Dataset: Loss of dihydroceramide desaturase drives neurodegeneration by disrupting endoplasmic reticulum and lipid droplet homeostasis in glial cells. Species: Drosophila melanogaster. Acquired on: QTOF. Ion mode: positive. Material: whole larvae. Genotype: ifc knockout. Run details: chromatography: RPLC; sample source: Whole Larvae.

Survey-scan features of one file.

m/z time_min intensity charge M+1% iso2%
360.363 5.64 8.4e3 1 28 -
509.302 5.64 2.0e3 - - -
487.320 5.66 1.9e3 1 37 -
346.331 5.69 2.8e3 1 22 -
397.379 5.69 2.1e3 - - -
240.229 5.73 1.5e3 - - -
225.209 5.74 3.0e3 - - -
478.304 5.74 1.6e3 1 27 -
502.316 5.75 1.5e3 1 39 -
239.225 5.76 7.3e3 - - -
594.841 5.79 3.1e3 1 13 -
546.364 5.79 2.7e3 1 38 -
453.229 5.79 1.8e3 - - -
439.213 5.80 1.5e3 - - -
414.358 5.82 7.5e3 - - -
266.244 5.82 2.8e3 - - -
94.040 5.84 1.6e3 - - -
546.329 5.84 1.5e3 - - -
415.362 5.85 2.2e3 1 19 -
399.394 5.85 1.7e3 - - -
241.222 5.86 2.5e3 1 21 -
473.395 5.87 1.4e3 - - -
424.246 5.87 6.7e3 1 28 13
487.411 5.87 4.2e3 1 32 -
430.327 5.88 2.9e3 1 25 -
339.290 5.90 1.9e3 - - -
678.252 5.92 2.8e3 1 30 -
700.232 5.92 1.4e3 1 41 -
340.295 5.92 1.5e3 - - -
614.392 5.93 4.2e3 - - -
104.062 5.95 1.8e3 - - -
171.102 5.96 5.2e3 - - -
615.394 5.96 1.9e3 1 35 -
497.302 5.96 1.4e3 1 37 -
111.080 5.97 2.1e3 - - -
153.092 5.97 2.0e3 - - -
319.190 5.97 1.5e3 - - -
133.101 5.97 8.4e3 1 15 -
149.096 5.97 6.0e3 - - -
91.054 5.97 3.3e3 - - -
639.411 5.97 1.4e3 1 42 -
475.321 5.97 1.4e3 - - -
189.112 5.98 9.8e3 1 13 -
528.313 5.98 2.0e3 - - -
351.181 5.98 1.7e3 - - -
625.396 5.99 3.2e3 1 35 -
397.295 6.01 2.5e3 1 39 -
570.327 6.01 2.3e3 1 35 -
468.389 6.07 9.5e3 1 29 7
355.242 6.08 2.4e3 - - -
241.222 6.11 3.0e3 - - -
93.038 6.11 1.4e3 - - -
439.213 6.15 1.5e3 - - -
266.244 6.16 2.5e3 - - -
424.364 6.18 9.0e3 1 25 -
239.225 6.18 7.8e3 - - -
369.257 6.18 2.9e3 - - -
453.228 6.21 1.7e3 - - -
113.080 6.23 1.4e3 - - -
526.314 6.27 1.8e3 1 32 -
510.356 6.28 1.9e3 - - -
616.822 6.29 2.1e3 - - -
440.374 6.29 1.8e3 1 40 -
363.310 6.30 3.0e3 - - -
534.329 6.30 1.6e3 1 40 -
385.293 6.31 2.1e3 - - -
380.337 6.31 8.9e3 1 22 -
792.784 6.32 1.7e3 - - -
702.535 6.34 1.5e3 - - -
90.119 6.36 1.5e3 - - -
376.319 6.40 1.4e3 - - -
513.426 6.41 2.2e3 1 46 -
112.087 6.41 1.5e3 - - -
450.262 6.41 4.3e3 1 32 11
369.257 6.42 3.3e3 - - -
406.389 6.42 1.4e3 - - -
336.313 6.43 8.1e3 1 19 -
319.285 6.43 4.6e3 1 22 -
358.368 6.45 1.9e3 1 31 -
658.510 6.46 1.7e3 1 51 -
123.089 6.46 1.4e3 - - -
576.321 6.49 2.0e3 1 39 -
590.337 6.50 4.4e3 1 40 -
598.335 6.53 1.5e3 - - -
297.242 6.55 3.5e3 - - -
292.285 6.55 3.3e3 1 32 -
597.333 6.55 3.0e3 - - -
312.363 6.55 1.8e3 1 30 -
275.259 6.56 4.9e3 1 22 -
614.483 6.57 1.9e3 1 41 -
632.394 6.58 8.6e3 1 47 13
531.274 6.58 6.4e3 1 38 8
604.363 6.58 1.8e3 - - -
441.189 6.59 1.4e3 - - -
618.379 6.60 7.6e3 1 49 12
548.301 6.60 6.9e3 1 44 -
280.264 6.63 3.9e3 - - -
352.321 6.66 1.6e3 - - -
463.131 6.70 1.0e4 1 45 32
480.157 6.70 5.5e3 - - -
